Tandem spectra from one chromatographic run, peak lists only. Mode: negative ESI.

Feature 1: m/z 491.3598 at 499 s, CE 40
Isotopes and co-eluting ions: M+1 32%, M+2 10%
106.9221;22  254.9155;23  301.7891;100
458.8214;23

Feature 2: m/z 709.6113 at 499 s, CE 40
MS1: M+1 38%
61.9870;100  301.7746;1

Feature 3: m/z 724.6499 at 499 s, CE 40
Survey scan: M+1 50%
61.9870;100  144.1637;2  237.2217;3
261.1156;2  266.2483;2  301.7854;7
337.3480;17  365.3443;3  368.3269;1
408.3815;2  424.3821;2  467.0432;2
664.4955;3  664.6254;89

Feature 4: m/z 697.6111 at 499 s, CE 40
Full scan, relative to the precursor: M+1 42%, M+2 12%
61.9870;100

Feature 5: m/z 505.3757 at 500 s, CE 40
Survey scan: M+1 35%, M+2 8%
53.0123;2  59.0125;100  85.9383;3
301.7926;10  445.3537;7  503.6001;3

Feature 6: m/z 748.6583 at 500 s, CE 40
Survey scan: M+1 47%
53.0313;1  61.9871;2  61.9908;1
68.9946;10  80.9154;2  83.0239;100
112.9843;9  173.2136;1  281.0562;1
289.1903;1  301.7770;2  637.3145;1

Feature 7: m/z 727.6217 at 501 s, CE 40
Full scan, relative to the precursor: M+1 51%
61.9870;100

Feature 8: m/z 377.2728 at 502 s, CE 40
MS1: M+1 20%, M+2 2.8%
52.1968;26  54.2246;29  57.8305;27
58.1895;27  59.6165;26  63.3981;27
73.3005;33  106.2097;30  126.6950;30
161.5860;38  189.4394;35  240.8653;33
301.7923;100  301.8306;29

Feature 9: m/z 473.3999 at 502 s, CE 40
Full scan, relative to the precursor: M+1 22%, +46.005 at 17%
60.9583;6  129.8271;6  134.1585;6
174.1713;6  301.7845;27  438.1678;7
470.6703;6  473.3997;100

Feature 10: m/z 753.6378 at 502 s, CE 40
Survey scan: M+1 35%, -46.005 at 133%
61.9870;100  88.0027;90  301.7703;10
301.8137;15  307.8102;4  431.5063;4
713.1241;6

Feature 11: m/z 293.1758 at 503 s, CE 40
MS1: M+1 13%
71.0128;6  96.9588;10  136.0883;17
177.0918;6  192.1154;19  193.1590;39
205.1229;6  220.1464;57  221.1541;100
235.1376;4  236.1046;66  236.1293;5
249.1857;14  293.1763;37

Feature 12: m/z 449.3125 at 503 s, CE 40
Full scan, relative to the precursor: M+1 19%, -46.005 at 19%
71.8911;75  145.0596;65  195.9708;83
301.7835;100

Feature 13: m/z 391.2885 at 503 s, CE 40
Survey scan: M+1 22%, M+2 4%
59.0126;100  84.4148;1  215.6582;1
301.7966;3  331.2677;2

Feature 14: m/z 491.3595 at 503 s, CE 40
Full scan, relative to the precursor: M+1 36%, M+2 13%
301.7672;49  301.8098;100  304.2415;26
305.9926;27  447.0956;28

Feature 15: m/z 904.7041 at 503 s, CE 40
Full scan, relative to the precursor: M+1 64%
78.9577;74  168.0412;12  227.2011;22
255.2329;100  301.8019;14  367.3585;50
427.3908;10  486.6675;11  632.2701;10
830.6702;96  904.7134;12

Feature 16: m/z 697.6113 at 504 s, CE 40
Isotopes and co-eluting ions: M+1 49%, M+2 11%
61.9870;100  301.7908;3

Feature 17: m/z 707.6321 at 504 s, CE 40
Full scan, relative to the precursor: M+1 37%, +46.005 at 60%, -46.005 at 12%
58.9471;11  58.9503;11  59.0127;14
61.9872;42  82.0130;9  292.8881;9
301.7733;10  301.8047;15  337.3485;30
664.6246;100

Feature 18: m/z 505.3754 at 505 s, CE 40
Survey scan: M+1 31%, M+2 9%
59.0126;100  301.7732;8  301.8145;4
445.3550;8

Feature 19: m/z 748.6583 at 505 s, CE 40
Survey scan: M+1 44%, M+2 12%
68.9945;6  83.0238;100  107.9196;1
112.9848;5  290.9078;1  301.7756;3
387.9477;1  576.2025;2

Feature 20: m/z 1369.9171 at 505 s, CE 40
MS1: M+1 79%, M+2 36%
96.9685;5  152.9948;51  227.2015;3
253.2172;100  279.2329;32  281.2490;3
389.2097;19  407.2191;5  415.2263;6
643.4341;26  669.4507;28  671.4619;3
725.4764;3  1369.9152;82

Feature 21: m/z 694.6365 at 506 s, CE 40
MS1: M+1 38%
59.0125;57  82.9424;7  301.8055;28
303.1859;6  330.3720;7  335.3323;8
378.3762;21  392.3942;9  634.6136;100
648.6304;7

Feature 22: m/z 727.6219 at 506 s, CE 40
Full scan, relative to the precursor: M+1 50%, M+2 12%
61.9870;100  301.7823;1

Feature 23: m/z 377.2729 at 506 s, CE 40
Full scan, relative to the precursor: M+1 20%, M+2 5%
56.9098;44  110.8483;46  215.7682;52
301.8113;100  372.1140;55

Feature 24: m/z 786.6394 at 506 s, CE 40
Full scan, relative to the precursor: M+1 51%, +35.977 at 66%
61.0921;8  78.9579;15  114.0305;9
151.9109;8  281.2491;34  301.7839;43
337.3117;100  466.3272;8  786.6402;26

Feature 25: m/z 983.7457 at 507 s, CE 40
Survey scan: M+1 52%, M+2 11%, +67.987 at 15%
78.9581;26  141.0157;100  168.0445;10
170.8206;9  281.2498;22  301.7763;13
419.3913;21  467.3328;12  909.7170;32

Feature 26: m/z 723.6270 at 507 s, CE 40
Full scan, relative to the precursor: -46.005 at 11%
61.9871;100  102.0645;2  123.9851;2
301.7976;3  352.1777;2

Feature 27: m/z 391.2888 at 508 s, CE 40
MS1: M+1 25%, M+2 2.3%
59.0125;100  170.1275;1  301.7962;3
331.2679;2

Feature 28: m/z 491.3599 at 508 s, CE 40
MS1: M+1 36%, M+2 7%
74.9891;24  81.8978;27  104.9350;22
301.8008;100

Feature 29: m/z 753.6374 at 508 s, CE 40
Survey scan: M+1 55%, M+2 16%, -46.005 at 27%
61.9870;100  102.0225;2  117.9966;2
301.7916;12  343.9430;2  449.0323;2
474.3993;2  620.6587;2

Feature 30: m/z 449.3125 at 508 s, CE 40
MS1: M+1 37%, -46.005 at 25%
259.1576;49  301.7686;95  301.8083;100
315.1022;45  439.6743;45

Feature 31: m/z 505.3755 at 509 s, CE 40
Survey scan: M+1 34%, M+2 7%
53.9135;2  59.0125;100  132.8784;3
258.7403;2  295.1440;3  301.7790;5
336.1456;3  337.2494;3  445.3543;8

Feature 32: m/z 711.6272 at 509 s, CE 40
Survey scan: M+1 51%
59.0127;4  61.9870;100  69.9341;3
69.9772;3  166.0212;3  202.0482;3
301.7714;8  301.8129;6

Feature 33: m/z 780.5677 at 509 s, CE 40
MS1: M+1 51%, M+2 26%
61.9870;100  121.1606;3  358.0402;4
382.7291;4  619.6758;4  643.7487;3
648.0586;4  715.7810;3  728.1685;3

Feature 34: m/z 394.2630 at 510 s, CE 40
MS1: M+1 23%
61.9870;100  72.9672;13  301.8100;16
328.0997;13

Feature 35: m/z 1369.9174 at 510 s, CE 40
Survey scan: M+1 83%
96.9685;6  152.9947;57  227.2015;10
251.2019;6  253.2170;100  279.2340;18
281.2494;15  389.2090;20  415.2245;6
641.4182;9  643.4377;19  669.4489;22
671.4655;8  1369.9138;95

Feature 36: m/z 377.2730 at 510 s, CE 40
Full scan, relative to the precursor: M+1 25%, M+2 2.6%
163.1812;50  193.8295;45  282.8559;46
301.7794;100

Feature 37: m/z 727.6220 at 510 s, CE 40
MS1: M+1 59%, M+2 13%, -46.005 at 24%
52.9588;5  61.9871;100  81.1165;5
164.8394;6  301.7625;11  301.8040;42

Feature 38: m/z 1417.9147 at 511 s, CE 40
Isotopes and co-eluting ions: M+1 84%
152.9951;21  158.8765;3  253.2173;52
254.9429;4  279.2333;23  281.2484;6
301.7944;5  305.2490;6  1417.9166;100

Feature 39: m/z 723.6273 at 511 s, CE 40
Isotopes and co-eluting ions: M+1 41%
61.9870;100  73.0268;4  86.0448;4
301.7919;26  544.5023;4

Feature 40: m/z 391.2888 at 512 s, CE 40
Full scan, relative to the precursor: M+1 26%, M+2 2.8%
59.0125;100  301.7992;2  331.2674;1

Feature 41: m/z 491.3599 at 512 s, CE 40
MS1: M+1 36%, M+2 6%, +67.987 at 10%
62.6287;18  68.3630;19  79.5135;20
83.1212;17  89.8217;20  301.8012;100
345.9417;20  380.2380;22

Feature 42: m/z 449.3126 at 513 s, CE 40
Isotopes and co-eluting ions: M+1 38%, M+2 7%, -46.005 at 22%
51.9567;29  113.9623;31  178.9283;30
301.7904;100  396.8845;35  412.7290;31
441.9478;40

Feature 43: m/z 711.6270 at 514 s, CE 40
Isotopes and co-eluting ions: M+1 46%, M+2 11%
59.0125;5  59.9101;2  61.9870;100
278.1016;3  301.7941;10  350.3215;3

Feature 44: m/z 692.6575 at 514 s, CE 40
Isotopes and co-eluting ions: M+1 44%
59.0125;100  65.0363;3  79.1103;3
237.0917;3  301.7765;5  301.8109;3
632.6367;6

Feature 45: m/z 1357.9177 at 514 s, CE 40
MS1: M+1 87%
96.9685;6  152.9949;52  253.2172;100
267.2335;30  281.2488;7  301.7861;21
329.8986;5  386.2191;5  389.2091;22
544.4861;5  643.4344;23  657.4522;30
690.3577;5  1357.9164;58

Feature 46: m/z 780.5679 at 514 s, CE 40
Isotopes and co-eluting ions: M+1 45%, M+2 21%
61.9871;100  90.0619;3  96.9291;3
167.7932;4  301.7895;16  482.3545;3

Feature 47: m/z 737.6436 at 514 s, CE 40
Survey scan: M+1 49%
59.0125;2  61.9870;100  66.7294;1
68.7835;1  70.4965;1  71.3417;1
76.1828;1  85.7000;1  130.2645;1
195.6267;1  301.7953;5

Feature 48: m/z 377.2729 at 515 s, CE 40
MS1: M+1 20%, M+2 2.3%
86.9478;37  96.0145;42  112.8939;34
250.7422;43  301.7810;100  372.3876;40

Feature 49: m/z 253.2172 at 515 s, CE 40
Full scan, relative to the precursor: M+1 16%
146.0492;2  253.2173;100

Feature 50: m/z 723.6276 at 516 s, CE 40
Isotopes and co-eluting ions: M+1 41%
61.9870;100  188.1833;2  301.8028;11
470.1461;3  628.8353;2

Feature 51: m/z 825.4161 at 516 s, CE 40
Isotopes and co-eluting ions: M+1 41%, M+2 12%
61.9871;100  301.7868;4  395.1493;2
407.8206;2  443.4886;2  770.4432;2
802.4828;2

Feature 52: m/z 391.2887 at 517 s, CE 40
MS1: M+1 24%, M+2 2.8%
59.0125;100  301.7806;3  301.8141;1
331.2680;2

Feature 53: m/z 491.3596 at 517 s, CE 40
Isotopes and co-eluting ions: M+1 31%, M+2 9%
209.8518;26  214.1539;27  224.0546;26
264.7478;26  301.7987;100  343.1795;26

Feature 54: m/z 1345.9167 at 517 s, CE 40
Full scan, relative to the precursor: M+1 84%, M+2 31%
96.9685;7  152.9949;57  227.2012;49
253.2172;100  281.2484;36  363.1955;7
389.2098;19  407.2216;5  417.2415;4
617.4193;28  643.4351;7  645.4489;7
671.4647;28  1345.9164;84

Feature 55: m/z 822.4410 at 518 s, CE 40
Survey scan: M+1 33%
59.0125;100  61.9871;80  130.0433;7
143.0613;5  301.7802;7

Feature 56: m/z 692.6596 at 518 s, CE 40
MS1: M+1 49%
59.0125;100  301.7905;4  628.5090;1
632.6339;6  649.6318;4

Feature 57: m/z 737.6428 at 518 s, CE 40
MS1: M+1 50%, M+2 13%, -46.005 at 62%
61.9870;100  88.0027;2  301.7803;2

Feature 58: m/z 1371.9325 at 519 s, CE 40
96.9684;3  152.9948;40  253.1862;3
253.2171;100  253.2478;3  281.2488;18
301.7719;3  389.2102;15  407.2184;4
417.2406;2  643.4357;23  671.4655;24
779.4283;3  1371.9297;60

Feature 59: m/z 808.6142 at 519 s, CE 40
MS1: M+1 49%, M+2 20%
61.9871;4  100.9324;7  115.9195;100
158.9742;34  210.9553;3  301.8078;3
395.0724;3

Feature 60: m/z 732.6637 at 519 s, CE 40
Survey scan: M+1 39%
80.9156;4  83.0238;100  118.1266;3
196.8926;2  215.8422;3  301.7892;8
356.3269;3

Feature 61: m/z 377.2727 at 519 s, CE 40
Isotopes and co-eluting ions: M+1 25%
53.6573;32  67.6432;30  68.9110;29
73.4094;32  73.5947;28  77.6362;31
85.1260;28  128.6790;31  158.4437;35
215.7355;32  242.9853;38  301.5045;34
301.7894;100

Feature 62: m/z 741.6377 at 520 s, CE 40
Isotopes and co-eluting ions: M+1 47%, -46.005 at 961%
61.9870;100  93.0080;3  296.7876;3
301.7769;4

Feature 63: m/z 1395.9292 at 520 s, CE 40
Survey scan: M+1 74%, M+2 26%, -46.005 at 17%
96.9684;4  152.9951;33  227.2016;6
253.2174;59  254.2208;17  279.2328;4
281.2485;16  301.7696;8  301.8141;8
389.2086;10  667.4421;6  671.4655;7
695.4676;3  1395.9257;100

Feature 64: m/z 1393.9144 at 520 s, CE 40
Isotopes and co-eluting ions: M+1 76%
134.9841;2  152.9949;24  154.8775;3
214.9512;3  253.1857;2  253.2171;88
254.9437;5  281.2491;18  301.7963;7
310.9671;2  389.2103;3  801.4097;5
829.4427;6  1393.9138;100

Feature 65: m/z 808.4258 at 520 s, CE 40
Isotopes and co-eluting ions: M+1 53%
100.9322;6  115.9194;100  119.8919;4
119.9082;5  158.9746;27  301.7669;15
301.8102;22  307.0156;6  347.3538;5
359.7002;6  499.7439;6

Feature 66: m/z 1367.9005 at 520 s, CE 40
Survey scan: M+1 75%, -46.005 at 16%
151.9870;4  152.9950;27  214.9510;2
227.2010;25  253.2175;52  253.2477;3
254.9438;4  281.2493;20  301.7799;2
775.3966;4  829.4532;2  1087.0446;3
1358.6848;3  1367.8992;100

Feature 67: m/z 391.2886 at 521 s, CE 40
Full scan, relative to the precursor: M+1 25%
59.0125;100  84.0379;1  234.0298;1
301.7898;6  331.2657;2

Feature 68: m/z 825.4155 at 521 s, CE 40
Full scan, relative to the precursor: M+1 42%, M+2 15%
61.9871;100  67.9427;3  90.9149;3
91.9109;3  124.9546;3  258.7133;3
301.8033;5  356.1330;3  536.0790;3
562.5418;3

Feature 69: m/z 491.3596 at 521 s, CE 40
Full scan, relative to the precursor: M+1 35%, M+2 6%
110.9950;63  120.9118;59  202.2305;67
301.7952;100

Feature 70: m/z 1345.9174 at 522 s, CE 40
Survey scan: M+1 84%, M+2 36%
96.9684;6  152.9948;52  227.2012;45
253.2171;94  281.2485;32  301.7876;5
363.1938;8  389.2102;17  407.2215;5
617.4191;29  643.4354;13  645.4504;13
671.4666;26  1345.9169;100

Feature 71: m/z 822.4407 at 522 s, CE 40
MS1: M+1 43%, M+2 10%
59.0125;100  61.9871;30  78.5496;9
93.3387;9  125.5610;10  225.8837;10
227.5501;11

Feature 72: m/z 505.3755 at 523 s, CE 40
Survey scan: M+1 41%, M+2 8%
55.9677;2  59.0125;100  59.0524;2
120.1565;2  301.7657;4  301.8033;7
331.2673;3  332.7861;2  405.3813;2
445.3558;7

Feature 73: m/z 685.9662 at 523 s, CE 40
78.9577;17  152.9948;21  191.8242;4
253.2173;100  254.2205;16  281.2479;42
282.2511;5  301.7867;7  389.2091;15

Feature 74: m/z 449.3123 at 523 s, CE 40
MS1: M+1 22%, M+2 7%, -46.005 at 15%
145.1197;54  194.0566;56  301.7919;100
372.1815;54

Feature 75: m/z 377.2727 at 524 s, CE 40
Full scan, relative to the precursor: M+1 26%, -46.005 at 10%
70.0638;53  113.8529;55  301.7791;100
337.1688;48  346.7875;57

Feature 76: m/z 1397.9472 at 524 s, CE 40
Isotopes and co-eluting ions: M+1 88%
96.9682;6  152.9946;53  253.2171;93
279.2328;45  281.2483;28  301.7959;5
389.2098;19  407.2214;5  415.2259;9
643.4360;14  669.4506;25  671.4658;23
697.4836;14  1397.9467;100

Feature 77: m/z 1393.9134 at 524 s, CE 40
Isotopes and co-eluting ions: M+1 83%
152.9949;24  154.8765;3  154.8922;2
214.9504;2  227.2004;2  253.2171;68
254.9437;4  279.2330;2  281.2484;17
310.9704;2  389.2099;2  801.4158;5
829.4398;5  1393.9136;100

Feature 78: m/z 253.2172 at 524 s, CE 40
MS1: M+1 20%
53.9156;1  253.2169;100

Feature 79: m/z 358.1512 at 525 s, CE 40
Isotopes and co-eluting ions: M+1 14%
59.0125;100  60.9737;14  136.8585;12
184.0427;79  188.1315;14  298.1298;44
301.7720;77  301.8161;50

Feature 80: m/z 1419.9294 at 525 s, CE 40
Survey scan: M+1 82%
152.9950;25  253.1867;2  253.2169;53
254.9445;3  279.2323;28  281.2485;17
301.7809;3  310.9688;3  389.2088;4
801.4246;2  829.4471;5  1419.9305;100

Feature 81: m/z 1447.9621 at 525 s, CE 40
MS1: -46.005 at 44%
152.9947;59  253.2163;61  279.2334;47
281.2487;36  303.2348;10  389.2104;15
415.2245;11  671.4682;11  693.4529;13
695.4613;7  697.4832;16  719.4675;12
1033.0594;6  1447.9647;100

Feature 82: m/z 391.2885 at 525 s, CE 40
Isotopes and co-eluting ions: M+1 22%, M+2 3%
59.0125;100  59.9384;1  301.8009;2
331.2689;2  348.3688;1

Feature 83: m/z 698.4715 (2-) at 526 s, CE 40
114.6908;4  152.9948;22  253.2174;100
253.2480;5  254.2223;7  279.2326;46
281.2480;53  281.2784;5  301.7986;6
389.2075;20  415.2275;10  417.2452;6
695.8207;5  1143.7288;6

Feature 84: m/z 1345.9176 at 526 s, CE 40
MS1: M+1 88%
96.9682;6  152.9947;49  227.2010;36
253.2172;75  255.2319;4  281.2480;23
363.1931;8  389.2094;15  417.2403;6
617.4184;26  643.4345;15  645.4524;15
671.4651;20  1345.9149;100

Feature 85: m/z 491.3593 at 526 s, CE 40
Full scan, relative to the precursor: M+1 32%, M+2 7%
58.0100;23  198.8870;26  301.7891;100
360.8606;23

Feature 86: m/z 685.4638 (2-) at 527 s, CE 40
152.9947;15  227.2019;6  253.1860;4
253.2171;100  253.2477;3  254.2215;7
279.2324;6  281.2481;44  282.2531;5
301.8067;8  389.2107;17  417.2400;5
553.3427;4  1117.7209;4

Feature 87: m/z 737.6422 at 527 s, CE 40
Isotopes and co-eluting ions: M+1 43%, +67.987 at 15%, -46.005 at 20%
61.9871;100  301.7749;5  319.1525;4
520.5922;4

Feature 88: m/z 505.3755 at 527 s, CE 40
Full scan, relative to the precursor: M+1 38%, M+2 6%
59.0125;100  175.1449;2  301.7894;11
331.2680;3  445.3528;9

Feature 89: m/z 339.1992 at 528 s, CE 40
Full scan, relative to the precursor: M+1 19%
63.9164;4  103.9965;4  119.0503;5
179.9388;4  183.0110;42  232.8584;4
256.1814;5  256.2142;5  301.7903;7
315.9934;4  339.1992;100

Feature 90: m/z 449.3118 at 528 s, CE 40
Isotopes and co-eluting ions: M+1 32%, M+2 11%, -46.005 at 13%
51.7539;69  84.6641;68  179.7126;72
301.7793;100  311.1823;76

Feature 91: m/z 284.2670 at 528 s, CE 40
60.0921;4  144.1233;5  171.0579;5
176.0146;5  284.2674;100

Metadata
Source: Homo sapiens; Rickettsia parkeri
Instrument: Thermo Q Exactive HF hybrid Orbitrap
Treatment: Rickettsia parkeri infection
Time: 4 days
Strain: A549
Material: A549 cells
Title: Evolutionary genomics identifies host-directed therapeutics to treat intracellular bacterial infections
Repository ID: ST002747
